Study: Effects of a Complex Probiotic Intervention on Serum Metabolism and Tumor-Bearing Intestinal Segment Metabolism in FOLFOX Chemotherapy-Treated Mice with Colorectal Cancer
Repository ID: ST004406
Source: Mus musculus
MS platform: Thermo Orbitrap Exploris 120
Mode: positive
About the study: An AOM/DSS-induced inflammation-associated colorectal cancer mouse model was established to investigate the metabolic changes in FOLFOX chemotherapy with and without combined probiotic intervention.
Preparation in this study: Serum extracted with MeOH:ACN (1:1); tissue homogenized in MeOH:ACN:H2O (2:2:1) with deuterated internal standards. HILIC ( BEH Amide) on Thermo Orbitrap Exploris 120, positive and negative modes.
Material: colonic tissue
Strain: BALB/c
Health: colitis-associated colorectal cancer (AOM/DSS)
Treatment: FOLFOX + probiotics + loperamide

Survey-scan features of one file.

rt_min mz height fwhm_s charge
4.20 450.158 3.4e5 4 -
4.20 378.058 2.7e5 3 -
4.20 268.019 2.3e5 6 -
4.21 72.081 8.5e5 22 -
4.21 331.198 7.8e5 6 1
4.21 417.245 5.6e5 4 1
4.21 571.309 4.7e5 4 2
4.21 146.165 4.3e5 20 -
4.21 258.037 3.0e5 8 -
4.21 360.199 2.7e5 7 -
4.21 349.054 2.4e5 6 -
4.23 275.171 1.1e6 8 1
4.23 324.046 9.7e5 7 1
4.23 308.102 8.3e5 4 -
4.23 259.092 6.7e5 3 -
4.23 262.140 5.5e5 7 -
4.23 627.175 3.4e5 6 -
4.23 156.149 3.1e5 22 -
4.23 340.020 2.6e5 7 -
4.23 445.252 2.3e5 13 -
4.23 298.030 2.2e5 10 -
4.23 346.028 2.2e5 7 -
4.24 284.053 1.6e6 5 1
4.24 302.064 5.8e5 5 -
4.24 176.122 5.0e5 22 -
4.24 375.199 4.9e5 4 -
4.24 407.229 3.2e5 6 -
4.24 361.183 3.2e5 4 -
4.24 400.230 3.1e5 11 -
4.25 289.162 1.3e6 5 1
4.25 263.087 9.6e5 4 -
4.25 140.093 6.2e5 8 -
4.25 539.294 3.2e5 4 2
4.25 315.172 2.8e5 6 2
4.25 120.081 2.2e5 26 -
4.26 397.256 1.1e6 5 1
4.26 374.156 1.1e6 3 -
4.26 245.077 4.9e5 3 -
4.26 390.210 3.8e5 8 -
4.26 432.221 3.6e5 4 -
4.26 653.112 3.1e5 2 -
4.26 376.219 2.9e5 8 -
4.26 402.235 2.8e5 6 -
4.26 191.139 2.8e5 22 -
4.26 503.257 2.4e5 3 -
4.27 272.172 2.5e6 6 1
4.27 346.208 2.3e6 8 1
4.27 299.085 1.4e6 3 -
4.27 249.072 7.5e5 4 -
4.27 484.117 6.4e5 3 -
4.27 315.059 5.8e5 3 -
4.27 314.121 4.6e5 6 -
4.27 474.267 4.5e5 4 -
4.27 471.268 2.7e5 13 -
4.27 208.118 2.6e5 47 -
4.27 109.028 2.6e5 7 -
4.27 373.208 2.4e5 4 -
4.27 319.161 2.4e5 4 -
4.27 88.076 2.3e5 62 -
4.27 321.067 2.3e5 3 -
4.27 377.130 2.3e5 3 -
4.29 428.037 2.3e6 6 1
4.29 450.019 5.1e5 5 -
4.29 690.353 2.4e5 4 -
4.29 457.277 2.3e5 6 -
4.30 246.181 3.3e5 7 -
4.30 360.140 2.9e5 3 -
4.30 347.192 2.8e5 3 -
4.30 340.081 2.5e5 3 -
4.31 324.059 1.0e6 6 1
4.31 122.081 9.8e5 32 -
4.31 200.953 5.4e5 4 -
4.31 223.075 4.1e5 17 -
4.31 346.041 3.6e5 5 -
4.31 480.280 2.9e5 3 -
4.31 216.927 2.7e5 4 -
4.32 157.080 1.4e6 23 -
4.32 784.457 3.6e5 4 2
4.33 204.134 1.5e6 6 1
4.33 266.160 8.8e5 5 1
4.33 636.284 6.5e5 3 -
4.33 219.005 5.4e5 4 -
4.33 574.808 5.1e5 3 2
4.33 313.029 4.6e5 5 -
4.33 997.009 4.6e5 3 2
4.33 273.037 3.1e5 6 -
4.33 225.123 2.9e5 6 -
4.33 224.121 2.7e5 6 -
4.34 332.193 8.0e5 5 -
4.34 785.890 7.6e5 3 2
4.34 264.145 6.1e5 3 2
4.34 405.173 5.8e5 2 -
4.34 382.214 4.1e5 4 2
4.34 783.412 4.0e5 3 -
4.34 530.773 3.1e5 3 -
4.34 346.184 3.0e5 6 -
4.34 318.177 2.9e5 10 -
4.34 774.900 2.8e5 3 -
4.34 430.226 2.3e5 3 -
4.34 874.441 2.2e5 3 3
